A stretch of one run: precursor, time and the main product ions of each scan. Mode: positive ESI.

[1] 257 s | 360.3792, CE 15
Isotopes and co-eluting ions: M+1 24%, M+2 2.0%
360.378 : 1000 | 268.308 : 288 | 91.051 : 153 | 269.313 : 65 | 92.052 : 39 | 272.140 : 21 | 270.316 : 21 | 333.187 : 19 | 269.853 : 17 | 92.055 : 15 | 157.172 : 14 | 70.046 : 13 | 284.324 : 12 | 209.133 : 12 | 329.967 : 9 | 257.127 : 8 | 289.194 : 7 | 328.971 : 7 | 270.152 : 7 | 308.840 : 7 | 306.981 : 6 | 342.897 : 6 | 286.023 : 6 | 342.371 : 6

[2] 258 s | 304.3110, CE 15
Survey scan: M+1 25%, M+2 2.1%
304.310 : 1000 | 212.240 : 715 | 91.050 : 250 | 205.138 : 101 | 113.048 : 37 | 179.062 : 32 | 213.241 : 31 | 190.160 : 28 | 285.033 : 25 | 214.249 : 24 | 250.971 : 24 | 212.095 : 22 | 272.217 : 22 | 185.135 : 18 | 120.055 : 15 | 249.093 : 15 | 119.020 : 15 | 214.166 : 15

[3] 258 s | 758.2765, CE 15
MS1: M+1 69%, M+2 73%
281.061 : 1000 | 341.032 : 692 | 147.065 : 470 | 221.091 : 368 | 758.268 : 281 | 429.111 : 249 | 282.059 : 237 | 221.087 : 231 | 342.032 : 200 | 355.088 : 200 | 267.006 : 160 | 207.035 : 159 | 504.135 : 158 | 503.128 : 157 | 758.288 : 151 | 283.060 : 134 | 208.035 : 124 | 265.029 : 122 | 326.979 : 121 | 416.055 : 120 | 417.064 : 103 | 282.067 : 85 | 207.044 : 82 | 328.978 : 80 | 222.088 : 78 | 716.511 : 77 | 431.102 : 71 | 325.001 : 68

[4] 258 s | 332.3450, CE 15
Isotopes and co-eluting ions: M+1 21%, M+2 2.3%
332.346 : 1000 | 240.275 : 468 | 91.050 : 193 | 241.278 : 120 | 92.054 : 23 | 58.060 : 17

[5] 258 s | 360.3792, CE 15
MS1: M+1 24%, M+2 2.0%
360.378 : 1000 | 268.307 : 455 | 91.050 : 173 | 269.315 : 52 | 269.306 : 30 | 270.323 : 25 | 296.930 : 20 | 246.095 : 12 | 255.095 : 12

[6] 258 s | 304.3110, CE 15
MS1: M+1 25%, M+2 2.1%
304.309 : 1000 | 212.242 : 507 | 91.050 : 276 | 213.244 : 185 | 213.250 : 61 | 244.131 : 35 | 164.144 : 29 | 155.044 : 26 | 288.145 : 24 | 147.112 : 23 | 65.031 : 21 | 230.252 : 18 | 247.153 : 16 | 138.065 : 15 | 58.060 : 14 | 92.055 : 14 | 178.963 : 14 | 205.175 : 13 | 265.150 : 13 | 196.069 : 11

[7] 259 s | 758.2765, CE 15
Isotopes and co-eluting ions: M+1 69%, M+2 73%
281.060 : 1000 | 341.032 : 385 | 147.065 : 293 | 267.006 : 232 | 207.036 : 216 | 758.276 : 209 | 503.136 : 193 | 429.108 : 173 | 355.082 : 145 | 326.979 : 98 | 415.066 : 97 | 221.094 : 73 | 73.041 : 73 | 221.087 : 71 | 416.056 : 68 | 269.006 : 64 | 282.065 : 63 | 504.140 : 63 | 505.136 : 61 | 327.979 : 58 | 506.135 : 55 | 325.001 : 54 | 209.033 : 53 | 415.052 : 48 | 326.972 : 45 | 222.088 : 41 | 312.975 : 39 | 282.059 : 38

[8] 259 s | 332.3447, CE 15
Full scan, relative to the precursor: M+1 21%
332.345 : 1000 | 240.274 : 450 | 91.051 : 201 | 241.278 : 103 | 92.054 : 18

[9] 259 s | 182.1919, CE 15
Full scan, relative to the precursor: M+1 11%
182.193 : 1000 | 100.108 : 339 | 83.080 : 161 | 97.061 : 46 | 153.112 : 46 | 157.099 : 36

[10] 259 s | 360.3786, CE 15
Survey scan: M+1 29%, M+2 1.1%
360.379 : 1000 | 268.308 : 424 | 91.050 : 151 | 175.201 : 114 | 269.310 : 56 | 329.978 : 40 | 92.056 : 24 | 176.111 : 21 | 322.326 : 16 | 149.024 : 15 | 270.313 : 15 | 270.319 : 13 | 316.095 : 12 | 104.058 : 12 | 119.082 : 11 | 145.057 : 11 | 243.241 : 11 | 135.102 : 10 | 327.975 : 9 | 343.754 : 9 | 352.243 : 9

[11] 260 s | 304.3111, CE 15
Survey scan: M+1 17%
304.312 : 1000 | 212.241 : 930 | 91.050 : 726 | 213.243 : 269 | 297.248 : 115 | 92.053 : 96 | 286.308 : 93 | 290.244 : 90 | 222.944 : 81 | 261.172 : 72 | 72.039 : 54 | 265.033 : 45 | 117.065 : 40 | 250.974 : 39 | 205.016 : 37 | 267.009 : 34 | 179.006 : 33 | 251.104 : 28 | 265.262 : 25 | 189.171 : 22

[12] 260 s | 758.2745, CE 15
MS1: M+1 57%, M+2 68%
281.061 : 1000 | 341.032 : 516 | 758.277 : 513 | 221.090 : 345 | 147.065 : 301 | 355.085 : 259 | 282.064 : 190 | 207.037 : 162 | 283.063 : 156 | 342.035 : 148 | 326.982 : 125 | 282.056 : 122 | 731.003 : 110 | 503.133 : 109 | 415.054 : 105 | 417.060 : 100 | 429.102 : 88 | 429.114 : 75 | 148.065 : 75 | 222.093 : 75 | 343.034 : 74 | 326.977 : 72 | 357.082 : 67 | 73.042 : 66 | 504.137 : 60 | 359.388 : 60 | 267.007 : 59 | 431.113 : 56

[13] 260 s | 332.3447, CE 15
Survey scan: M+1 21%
332.344 : 1000 | 240.275 : 424 | 91.050 : 185 | 241.277 : 73 | 92.053 : 17 | 66.035 : 9

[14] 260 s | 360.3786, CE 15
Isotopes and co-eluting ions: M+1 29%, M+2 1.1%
360.379 : 1000 | 268.309 : 271 | 91.051 : 161 | 269.313 : 79 | 270.309 : 22 | 328.987 : 14 | 215.119 : 11 | 345.182 : 11 | 270.321 : 10 | 358.709 : 10 | 271.317 : 8 | 179.119 : 8 | 217.065 : 8 | 127.073 : 7 | 326.008 : 6 | 350.030 : 6 | 299.219 : 6 | 149.023 : 5 | 317.873 : 5

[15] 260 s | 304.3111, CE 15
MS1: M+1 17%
304.312 : 1000 | 212.243 : 441 | 91.050 : 195 | 212.236 : 149 | 213.247 : 76 | 151.110 : 37 | 293.037 : 29 | 248.997 : 28 | 205.103 : 20 | 211.224 : 20 | 245.160 : 20 | 162.077 : 17 | 92.054 : 15 | 122.094 : 14 | 216.094 : 14 | 253.128 : 14 | 274.163 : 14 | 248.991 : 13 | 291.080 : 13 | 153.001 : 12 | 263.142 : 11 | 288.157 : 11

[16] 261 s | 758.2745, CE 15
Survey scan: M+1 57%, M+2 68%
281.061 : 1000 | 758.278 : 383 | 341.031 : 325 | 503.136 : 234 | 207.036 : 197 | 147.064 : 163 | 282.060 : 161 | 326.978 : 159 | 283.056 : 133 | 221.088 : 129 | 429.106 : 122 | 415.060 : 99 | 356.086 : 89 | 223.088 : 72 | 355.089 : 69 | 73.042 : 69 | 342.035 : 58 | 328.975 : 53 | 355.080 : 45 | 504.139 : 45 | 430.110 : 44 | 505.144 : 43 | 343.032 : 42 | 327.977 : 41 | 267.004 : 40 | 342.041 : 40 | 307.989 : 40 | 277.716 : 36

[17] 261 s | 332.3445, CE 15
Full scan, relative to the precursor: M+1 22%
332.345 : 1000 | 240.275 : 425 | 91.050 : 226 | 241.278 : 85 | 92.053 : 9

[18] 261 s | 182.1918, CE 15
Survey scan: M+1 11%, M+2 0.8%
182.193 : 1000 | 83.082 : 246 | 64.047 : 147 | 100.111 : 94 | 165.100 : 70 | 137.107 : 48 | 122.082 : 37 | 112.099 : 36 | 147.092 : 26

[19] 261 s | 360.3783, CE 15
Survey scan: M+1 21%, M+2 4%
360.379 : 1000 | 268.309 : 481 | 91.051 : 226 | 269.312 : 60 | 134.970 : 49 | 331.010 : 27 | 92.054 : 12 | 212.241 : 11 | 344.297 : 10 | 170.194 : 10 | 249.995 : 10 | 253.148 : 10

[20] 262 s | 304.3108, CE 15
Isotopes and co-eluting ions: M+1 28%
304.313 : 1000 | 212.241 : 388 | 91.051 : 332 | 213.245 : 126 | 194.961 : 44 | 135.093 : 41 | 216.106 : 41 | 179.004 : 40 | 149.123 : 37 | 245.233 : 36 | 120.055 : 29 | 206.762 : 28 | 261.134 : 26 | 58.060 : 24 | 267.015 : 22 | 291.144 : 22 | 111.090 : 21 | 212.888 : 17

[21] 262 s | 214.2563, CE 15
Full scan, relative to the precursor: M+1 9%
214.256 : 1000 | 145.036 : 117 | 167.081 : 69 | 154.143 : 69 | 112.107 : 52 | 77.032 : 51

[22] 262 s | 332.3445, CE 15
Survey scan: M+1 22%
332.345 : 1000 | 240.275 : 465 | 91.050 : 156 | 241.276 : 65 | 241.282 : 20 | 58.059 : 10

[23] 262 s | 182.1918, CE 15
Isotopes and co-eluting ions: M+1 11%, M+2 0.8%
182.192 : 1000 | 121.074 : 102 | 100.109 : 43 | 113.930 : 39 | 153.116 : 25 | 168.082 : 25 | 143.966 : 17 | 165.103 : 17

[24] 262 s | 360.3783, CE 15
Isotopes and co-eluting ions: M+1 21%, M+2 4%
360.379 : 1000 | 268.309 : 420 | 91.051 : 135 | 269.313 : 59 | 155.048 : 19 | 202.077 : 18 | 270.309 : 16 | 313.133 : 13 | 185.229 : 12 | 263.134 : 12 | 268.850 : 12 | 269.298 : 12 | 274.758 : 11 | 303.813 : 11 | 342.256 : 11 | 124.085 : 9 | 173.994 : 9 | 179.116 : 9 | 207.190 : 9

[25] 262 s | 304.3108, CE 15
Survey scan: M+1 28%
304.310 : 1000 | 212.241 : 349 | 91.051 : 254 | 213.243 : 90 | 98.091 : 40 | 148.076 : 31 | 159.096 : 29 | 163.150 : 23 | 188.028 : 20 | 138.069 : 20 | 190.096 : 19 | 219.198 : 16 | 108.042 : 16 | 193.125 : 15 | 120.084 : 14 | 133.061 : 14 | 232.151 : 14 | 234.975 : 11 | 239.211 : 9 | 131.087 : 9 | 235.113 : 9

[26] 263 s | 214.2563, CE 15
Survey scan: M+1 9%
214.255 : 1000 | 186.068 : 304 | 129.066 : 179 | 175.124 : 168 | 104.063 : 130 | 144.089 : 109 | 145.074 : 81

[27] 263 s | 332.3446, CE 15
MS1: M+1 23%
332.345 : 1000 | 240.275 : 468 | 91.051 : 163 | 241.279 : 67 | 242.282 : 14

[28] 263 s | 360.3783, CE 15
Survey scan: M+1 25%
360.378 : 1000 | 268.310 : 310 | 268.305 : 179 | 269.311 : 141 | 91.051 : 85 | 92.053 : 32 | 304.836 : 22 | 58.059 : 20 | 331.370 : 19 | 268.894 : 12 | 327.980 : 12 | 75.890 : 11 | 270.337 : 10 | 188.857 : 9 | 334.332 : 8 | 199.791 : 6 | 284.967 : 6

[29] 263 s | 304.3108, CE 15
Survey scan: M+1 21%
304.310 : 1000 | 212.241 : 541 | 91.052 : 455 | 213.242 : 172 | 267.009 : 82 | 224.119 : 58 | 250.186 : 54 | 196.891 : 51 | 206.145 : 45 | 220.274 : 42 | 218.121 : 37 | 248.990 : 36 | 236.957 : 35 | 151.112 : 33 | 250.974 : 32 | 95.081 : 31 | 92.056 : 27 | 192.982 : 26 | 203.002 : 21 | 175.075 : 21 | 136.074 : 17

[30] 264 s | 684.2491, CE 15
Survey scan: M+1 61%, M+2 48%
341.034 : 1000 | 430.112 : 470 | 355.088 : 453 | 429.112 : 438 | 684.251 : 348 | 342.033 : 312 | 207.034 : 309 | 221.086 : 278 | 401.005 : 199 | 281.059 : 195 | 147.066 : 180 | 431.112 : 173 | 325.001 : 143 | 343.029 : 130 | 73.042 : 125 | 267.005 : 121 | 281.064 : 117 | 223.087 : 115 | 356.089 : 100 | 344.037 : 88 | 403.003 : 83 | 222.088 : 75 | 282.062 : 69 | 251.971 : 68 | 268.010 : 65 | 562.330 : 64 | 357.083 : 63 | 429.099 : 63

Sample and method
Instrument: Waters SYNAPT G2-S
